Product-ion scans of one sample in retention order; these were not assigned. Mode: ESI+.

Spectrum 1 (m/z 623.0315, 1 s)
623.0316   100
540.0037   90
477.9844   30
558.0155   27
475.9889   19
393.9626   18
455.9826   17
415.9655   12
413.9698   12
331.9424   11
541.0054   10
351.9501   8
457.9775   6
289.9306   6
395.9592   4
269.9225   4
478.9818   4
559.0173   4

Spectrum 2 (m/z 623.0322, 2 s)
623.0320   100
540.0035   83
477.9850   31
558.0152   27
393.9623   17
475.9890   17
455.9826   16
415.9659   12
413.9698   11
541.0070   9
331.9430   8
351.9496   7
289.9288   5
457.9768   5
395.9585   4
478.9830   4

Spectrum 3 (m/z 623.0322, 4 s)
623.0318   100
540.0039   87
477.9851   33
558.0158   28
475.9890   19
393.9627   18
455.9823   15
415.9656   13
413.9697   12
541.0060   10
331.9437   9
351.9500   7
457.9772   6
289.9296   5
353.9456   4
395.9589   4

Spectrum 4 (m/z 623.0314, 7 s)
623.0322   100
540.0035   86
477.9839   32
558.0151   25
475.9887   19
393.9618   17
455.9821   17
413.9691   13
415.9646   11
331.9435   10
541.0062   10
351.9505   7
457.9810   6
289.9294   5
290.9141   4

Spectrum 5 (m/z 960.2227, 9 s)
644.0108   100
339.1825   62
341.1991   45
645.0092   17
340.1868   16
342.2009   9
357.1930   6
622.0353   2
343.1784   2
343.2159   2
646.0092   2
359.2002   2
730.7343   2
358.2019   2

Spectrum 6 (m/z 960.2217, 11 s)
644.0103   100
339.1822   63
341.1981   40
340.1886   19
645.0170   17
357.1914   12
342.1998   10
343.2158   3
358.1965   3
622.0270   3
678.3743   2
646.0173   2
837.8859   2

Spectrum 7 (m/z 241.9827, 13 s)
218.9655   100
162.9702   93
190.9682   74
186.0784   59
200.9530   54
182.9404   49
126.9449   39
154.9430   39
144.9576   38
108.9322   34
172.9562   29
138.9462   28
219.9663   25
164.9681   24
184.0629   22
163.9714   22
220.9629   22
230.0722   18

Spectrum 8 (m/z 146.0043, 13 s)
87.0105   100
144.0762   51
128.0428   10
102.0583   7
84.0098   5
101.0173   4
88.0142   4
99.9501   4
129.0485   4
60.0434   4
100.0453   3
82.0305   3
62.9104   3
81.9763   3
86.9585   3
98.0703   2
68.9455   2
68.9986   2

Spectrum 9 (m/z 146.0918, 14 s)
87.0106   100
146.0917   94
144.0757   51
128.0417   7
102.0613   5
88.0152   5
84.0460   4
60.0453   4
58.0282   3
100.0446   2
98.0635   2
103.9431   2
84.0108   2
101.9460   2
61.9133   2
102.8722   2
82.0319   2
104.8697   2

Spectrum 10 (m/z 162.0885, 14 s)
162.0886   100
102.0603   30
103.0080   23
160.0730   19
84.9945   18
116.0772   17
114.0614   11
101.0297   5
96.0476   4
82.0319   3
98.0649   2
88.0438   2
138.9967   2
104.0116   2
125.0202   2
103.0630   2
100.9763   2
84.0475   2

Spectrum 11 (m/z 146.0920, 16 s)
87.0105   100
146.0923   99
144.0758   52
128.0415   13
84.0105   12
102.0616   10
82.0313   7
85.0558   5
58.0298   5
81.9789   4
130.0601   4
105.8700   4
68.9960   4
118.0013   4
86.0242   4
104.8722   4
129.0492   4
114.0234   4

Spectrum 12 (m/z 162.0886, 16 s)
162.0883   100
102.0600   54
103.0075   30
160.0721   29
84.9941   29
116.0778   26
114.0616   9
160.1076   5
101.0285   5
101.9459   4
133.0079   4
98.0636   4
60.0434   3
156.9486   3
100.9778   3
137.9693   3
118.0313   3
84.0475   3

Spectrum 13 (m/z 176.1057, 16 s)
174.0901   100
176.1061   33
128.0795   23
88.9908   21
112.0826   15
114.0617   14
97.0579   10
117.0256   9
83.0153   6
84.0452   6
84.9952   6
111.0179   4
82.0310   4
116.0775   4
71.0115   4
113.0828   4
71.0242   4
102.0248   3

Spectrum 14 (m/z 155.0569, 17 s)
109.0458   100
110.0534   60
155.0570   40
95.0281   22
137.0443   9
111.0597   7
68.0126   4
96.0313   1

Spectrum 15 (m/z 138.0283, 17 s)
138.0283   100
94.0328   54
92.0167   45
93.0243   17
77.9989   15
110.0298   12
96.0125   9
79.0057   7
95.0361   5
65.0015   4
136.0118   4
125.0191   2
80.0157   2
119.0062   1
110.0059   1
109.0097   1
91.9903   1
66.0060   1

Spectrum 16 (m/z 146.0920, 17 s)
146.0926   100
87.0102   78
144.0769   45
144.0526   17
128.0430   15
112.9991   14
111.9912   12
143.0478   11
121.9888   9
60.9490   9
119.8897   8
72.0099   8
80.9613   7
144.0231   7
123.9859   6
98.9702   6
130.0559   5
94.9473   5

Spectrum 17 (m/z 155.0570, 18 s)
109.0457   100
110.0534   59
155.0573   42
95.0283   21
137.0440   9
111.0598   7
68.0126   3
112.0662   1

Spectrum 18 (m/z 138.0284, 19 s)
138.0286   100
94.0330   51
92.0166   44
110.0302   14
93.0235   13
77.9982   10
79.0071   8
95.0364   6
96.0131   5
80.0132   3
65.0009   3
125.0180   3
119.0068   2
136.0120   2
67.0051   1
111.0345   1
110.0080   1
66.0126   1

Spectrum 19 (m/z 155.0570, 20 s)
109.0459   100
110.0532   58
155.0569   40
95.0280   21
137.0443   10
111.0592   7
68.0133   3
138.0464   2

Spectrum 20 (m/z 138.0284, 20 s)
138.0282   100
94.0326   49
92.0169   38
93.0241   24
110.0303   13
77.9990   8
79.0072   6
96.0126   5
95.0361   4
136.0134   3
65.0017   3
91.0237   2
67.0048   2
120.0142   2
67.0170   2
65.9955   2
94.0082   1
121.0594   1

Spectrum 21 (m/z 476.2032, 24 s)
339.1830   100
159.9805   40
340.1863   27
160.0367   7
476.2006   6
341.1999   6
114.0220   6
351.1844   5
171.0928   4
116.0173   3
419.2071   3
474.2493   3
374.1859   3
429.1973   3
144.0364   3
400.1760   3
141.0298   3

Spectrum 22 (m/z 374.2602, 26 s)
374.2623   100
58.0276   97
355.1769   74
356.1808   21
119.0571   19
337.1678   16
297.9787   10
173.0746   9
229.9048   7
59.0268   7
120.9502   7
357.1893   7
372.2445   7
353.9390   7
247.9141   7
107.0548   7
135.0883   6
137.0905   6

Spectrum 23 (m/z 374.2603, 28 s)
355.1778   100
374.2590   37
337.1665   29
58.0275   22
372.2419   22
229.9013   12
311.1859   12
211.0936   11
211.1280   11
189.0690   11
331.9418   10
356.1825   10
355.9413   10
213.1079   9
136.0883   9
172.0674   8
183.0973   8
109.0721   8

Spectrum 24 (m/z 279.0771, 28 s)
124.0586   100
108.0140   64
204.0237   58
155.9872   43
186.0120   37
92.0167   35
213.0948   24
279.0782   12
122.0436   8
125.0613   6
205.0278   5
107.0291   5
125.0445   5
95.0266   4
156.9919   3
123.0540   2
206.0214   2
105.0114   2

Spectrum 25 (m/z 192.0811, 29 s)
192.0819   100
150.0660   36
108.0494   22
149.0592   18
181.0495   18
134.0349   17
135.0167   10
122.0324   10
107.0429   10
148.0499   8
90.8707   7
106.0360   6
107.0193   6
120.0506   6
165.0511   5
119.0079   5
174.0701   5
86.9585   5

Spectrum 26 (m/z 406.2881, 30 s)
406.2874   100
88.0441   21
404.2686   14
374.2604   13
372.2390   12
209.1123   12
143.0572   8
225.0984   7
243.1222   7
131.0621   7
187.0889   7
136.0570   7
161.0723   7
404.2391   6
164.8954   6
197.1112   6
159.0898   6
175.0884   6

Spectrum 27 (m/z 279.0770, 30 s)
124.0588   100
204.0244   62
108.0139   47
155.9861   36
92.0164   34
186.0114   34
213.0948   19
122.0423   15
279.0758   11
84.9245   11
230.9402   8
125.0621   6
196.0654   6
91.0221   6
233.1113   5
212.9263   5
203.0635   5
194.9149   5

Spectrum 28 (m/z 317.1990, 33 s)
119.0564   100
145.0751   98
133.0737   84
161.0722   66
157.0760   63
105.0388   61
107.0551   60
147.0558   51
131.0587   50
143.0594   47
171.0935   43
159.0929   43
159.0543   41
187.0893   41
149.0699   37
177.0682   36
181.0803   35
95.0530   34

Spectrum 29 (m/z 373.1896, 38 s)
355.1780   100
373.1897   93
337.1658   15
356.1816   14
371.1711   5
353.1600   4
338.1673   4
119.0556   4
145.0777   3
357.1845   3
329.1980   3
161.1080   3
147.0926   3
345.1921   2
93.0383   2
169.0802   2
313.9334   2
91.0230   2

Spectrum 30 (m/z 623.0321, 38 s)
623.0316   100
540.0036   84
477.9850   31
558.0150   28
475.9880   18
393.9622   16
455.9817   14
415.9654   12
413.9705   11
541.0074   9
331.9423   9
351.9496   6
457.9772   6
289.9295   4
559.0178   4

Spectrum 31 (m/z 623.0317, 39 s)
623.0319   100
540.0038   84
477.9846   31
558.0142   25
475.9895   20
393.9626   18
455.9813   17
415.9652   11
413.9705   11
331.9434   9
541.0064   8
351.9509   7
289.9300   6
457.9795   5
353.9467   4
291.9245   4

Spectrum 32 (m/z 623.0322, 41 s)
623.0319   100
540.0038   84
477.9847   30
558.0156   28
475.9897   18
393.9625   18
455.9824   17
413.9704   11
415.9655   10
331.9424   9
541.0083   9
351.9506   7
457.9792   6
289.9288   5
353.9475   5
478.9794   4
291.9243   4

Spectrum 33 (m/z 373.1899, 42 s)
373.1889   100
355.1773   86
371.1762   47
356.1782   12
337.1729   12
353.1622   12
297.9741   8
353.9509   8
345.1949   8
197.1097   8
121.0365   8
254.9076   7
170.0837   7
155.0625   7
81.0352   7
100.9391   7
161.1106   6
205.1020   6

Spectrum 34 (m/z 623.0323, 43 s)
623.0322   100
540.0037   91
477.9849   38
558.0153   30
393.9622   22
475.9889   22
455.9826   17
413.9699   15
415.9662   13
331.9428   12
541.0059   10
351.9490   8
289.9292   7
353.9460   5
457.9787   5
395.9582   5
478.9817   4
269.9229   4

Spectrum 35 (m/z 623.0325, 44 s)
623.0320   100
540.0042   80
477.9854   29
558.0154   26
393.9628   17
475.9894   15
455.9817   15
413.9704   11
415.9651   10
541.0072   9
331.9435   9
351.9508   6
289.9289   5
290.9148   4
457.9785   4
353.9463   4
478.9833   4
269.9239   3

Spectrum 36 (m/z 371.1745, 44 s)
371.1719   100
353.1618   66
355.1755   26
271.9176   13
354.1698   9
100.9415   8
297.9734   8
337.1634   7
121.0352   6
341.1650   6
355.9467   6
199.0987   5
107.0565   5
311.9290   5
247.9167   5
214.9839   5
357.1585   4
311.1859   4

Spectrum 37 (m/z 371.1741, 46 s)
371.1739   100
355.1780   22
353.1642   21
100.9391   11
247.9157   10
229.9021   9
355.9460   8
335.1479   7
369.1928   7
120.9506   6
243.9180   6
331.9403   5
369.1561   5
289.9296   5
247.1148   5
316.9841   5
307.9754   5
337.1760   5

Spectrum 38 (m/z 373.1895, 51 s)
373.1880   100
337.1658   28
371.1727   23
355.1802   17
247.9134   6
260.9206   6
269.9214   5
338.1711   5
353.1542   5
288.9720   5
138.9618   4
356.1799   4
307.9806   4
355.9437   4
118.9518   3
296.9154   3
297.1706   3

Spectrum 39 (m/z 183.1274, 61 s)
72.0450   100
113.9339   16
97.9369   15
98.9516   7
118.9142   7
84.9231   7
73.0501   7
131.9484   6
97.9601   5
140.9294   5
95.9405   5
164.0452   5
141.0015   4
169.8719   4

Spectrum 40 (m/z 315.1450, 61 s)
315.1453   100
161.0720   35
119.0566   34
105.0387   34
183.0949   32
159.0921   32
157.0758   32
171.0948   31
155.0619   28
107.0562   27
131.0582   27
177.0702   26
175.0898   23
133.0747   23
121.0710   22
197.1103   21
91.0201   21
121.0378   20

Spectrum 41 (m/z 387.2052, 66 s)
355.1787   100
387.2055   62
356.1843   21
337.1675   18
355.1398   8
385.1547   7
371.1826   6
357.1685   4
341.1672   4
219.0842   4
175.0486   3
133.0729   3
220.0827   3
285.1741   3
336.9812   3
199.1237   3
174.0575   3
341.1265   2

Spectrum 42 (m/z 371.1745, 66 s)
371.1726   100
355.1797   23
247.9179   18
355.9437   11
353.1635   11
369.1533   10
331.9487   10
306.9770   9
274.9267   8
290.9640   7
353.9493   7
58.9224   7
278.8943   7
297.9749   7
356.1888   7
120.9487   7
289.9922   7
79.0193   6

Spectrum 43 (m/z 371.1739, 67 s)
371.1735   100
355.1779   9
355.9423   7
297.9799   7
248.9053   6
270.9712   6
369.1548   5
353.1620   5
308.9836   5
247.9163   4
293.1413   4
131.0589   4
271.9188   4
313.9299   4
269.9273   4
182.9527   3
289.9189   3

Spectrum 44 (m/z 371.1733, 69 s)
371.1734   100
353.1592   12
355.1775   11
247.9120   5
327.1444   4
254.9124   4
313.1286   4
100.9399   3
369.1950   3
195.0962   3
212.8988   3
355.1411   3
297.9734   3
299.1466   3
188.8987   3
271.9167   3
369.1560   3

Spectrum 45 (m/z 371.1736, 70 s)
371.1734   100
355.1764   34
353.1613   20
369.1564   19
247.9174   11
297.9794   11
100.9377   11
337.1666   9
245.9215   9
137.0730   8
58.9244   7
105.9557   7
355.9496   7
211.0917   6
132.0625   5
147.0906   5

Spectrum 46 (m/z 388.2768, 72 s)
355.1773   100
356.1802   29
337.1668   25
357.1864   8
58.0285   8
369.1572   7
357.1553   6
370.1888   6
145.0773   6
359.1676   5
190.0545   4
308.9810   4
205.0646   4
215.0814   4
336.9095   3
343.1815   3
343.2103   3
343.1463   3

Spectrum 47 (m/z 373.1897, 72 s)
373.1906   100
371.1743   33
355.1758   23
339.1843   14
247.9180   9
331.9433   7
265.9242   7
118.9526   6
171.0925   6
229.9029   6
337.1700   6
353.1595   6
121.0718   6
198.1304   5
311.9309   5
58.9239   5
297.9745   4
329.9494   4

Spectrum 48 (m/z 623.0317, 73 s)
623.0312   100
540.0039   85
477.9843   33
558.0159   29
475.9886   19
393.9625   18
455.9815   16
415.9653   12
413.9696   12
331.9437   10
541.0053   9
351.9507   7
289.9309   5
457.9772   5
395.9602   4
329.9454   4
269.9216   4

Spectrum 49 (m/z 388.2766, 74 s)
355.1775   100
369.1936   36
356.1803   29
337.1662   22
370.1970   8
338.1685   6
357.1547   4
359.1762   4
188.8976   3
369.1537   3
343.2121   3
139.0500   3
109.0701   3
253.0584   3
227.1270   3
247.0731   3
119.0544   2
342.1702   2

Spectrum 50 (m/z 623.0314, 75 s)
623.0314   100
540.0032   84
477.9850   32
558.0143   29
475.9891   18
393.9626   16
455.9816   16
413.9691   11
415.9647   10
541.0050   9
331.9425   9
351.9498   7
289.9301   5
373.9569   4
457.9807   4
478.9832   4
395.9577   4
269.9218   3

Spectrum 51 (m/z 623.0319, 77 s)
623.0315   100
540.0037   86
477.9848   33
558.0153   27
393.9626   19
475.9899   18
455.9819   16
415.9652   13
413.9698   11
541.0088   10
331.9434   9
351.9503   7
289.9293   6
457.9772   4
353.9453   4
478.9837   4
269.9210   4
291.9240   4

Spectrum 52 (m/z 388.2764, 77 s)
355.1774   100
356.1829   35
369.1931   18
337.1682   15
338.1690   13
357.1821   10
370.2013   8
327.1820   5
311.1887   4
341.1674   4
233.0977   4
107.0544   4
334.9118   4
359.1753   4
131.0579   3
341.1233   3
249.9565   3
322.9040   3

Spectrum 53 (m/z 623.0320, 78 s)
623.0314   100
540.0036   83
477.9845   32
558.0148   26
475.9893   19
393.9629   18
455.9822   17
413.9699   12
415.9655   11
331.9424   10
541.0050   10
351.9500   8
289.9291   6
457.9773   6
269.9216   4
395.9580   4
291.9259   4
559.0177   4

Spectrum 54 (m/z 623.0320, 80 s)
623.0319   100
540.0038   85
477.9846   33
558.0154   27
475.9894   18
393.9628   18
455.9820   16
415.9657   12
413.9700   11
331.9425   9
541.0068   8
351.9508   6
457.9778   6
289.9301   5
353.9478   4
333.9398   4

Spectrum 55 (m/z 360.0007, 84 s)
357.1913   100
358.2012   83
159.0924   50
91.0225   42
331.2069   32
260.9221   31
347.8469   30
301.1632   30
325.1201   29
157.0721   28
357.9229   27
224.9174   26
187.0909   25
161.0715   24
340.1953   24

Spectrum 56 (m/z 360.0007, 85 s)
358.2019   100
357.1941   64
165.0683   52
119.0577   43
358.1665   43
283.1531   43
171.0947   41
142.0501   41
175.1255   41
133.0720   40
257.0617   39
314.8625   39
140.0478   35
188.8964   35
156.9906   33
105.0389   32
121.0728   30
224.9195   30

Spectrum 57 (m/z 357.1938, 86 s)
357.1927   100
355.2146   39
355.1773   37
297.1715   27
355.1444   25
340.1825   21
191.0513   14
209.1689   14
299.1494   14
313.2042   14
339.1781   14

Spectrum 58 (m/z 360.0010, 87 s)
357.1936   100
358.1915   77
341.1953   51
257.1378   41
299.1876   37
197.1115   31
159.0894   29
179.0869   28
144.9708   27
145.0773   27
281.1768   27
149.0697   26
155.0593   25
157.0780   24
83.0516   24
302.2048   23

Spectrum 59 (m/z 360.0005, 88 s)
358.1985   100
357.1964   70
357.1613   36
173.0755   33
157.0787   32
93.0363   29
307.1130   29
236.9346   28
250.9200   28
295.8635   27
109.0379   27
185.1121   27
212.9801   25
177.0675   25
344.2465   24
147.0894   24
188.8960   24
215.0877   24

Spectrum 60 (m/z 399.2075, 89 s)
399.2062   100
339.1820   14
115.9296   6
340.1871   4
383.1689   3
133.9425   3
341.1963   2
375.9598   1
295.9706   1
275.1123   1
113.9324   1
309.9445   1
331.9404   1
133.0747   1
194.9122   1
267.9240   1
285.9425   1
199.0872   1

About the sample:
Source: Sarcophyton glaucum
Instrument: maXis
Preparation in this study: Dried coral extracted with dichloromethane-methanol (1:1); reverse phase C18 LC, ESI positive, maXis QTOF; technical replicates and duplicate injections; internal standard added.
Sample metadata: material: soft coral crude extract; extract: dichloromethane-methanol (1:1); latitude and longitude as deposited: 7.27 N, 134.53 E; setting: Short Drop-Off; strain: S. glaucum clade F; method: C18 reverse phase, ESI positive, maXis
Title: Sarcophyton coral samples from Palau
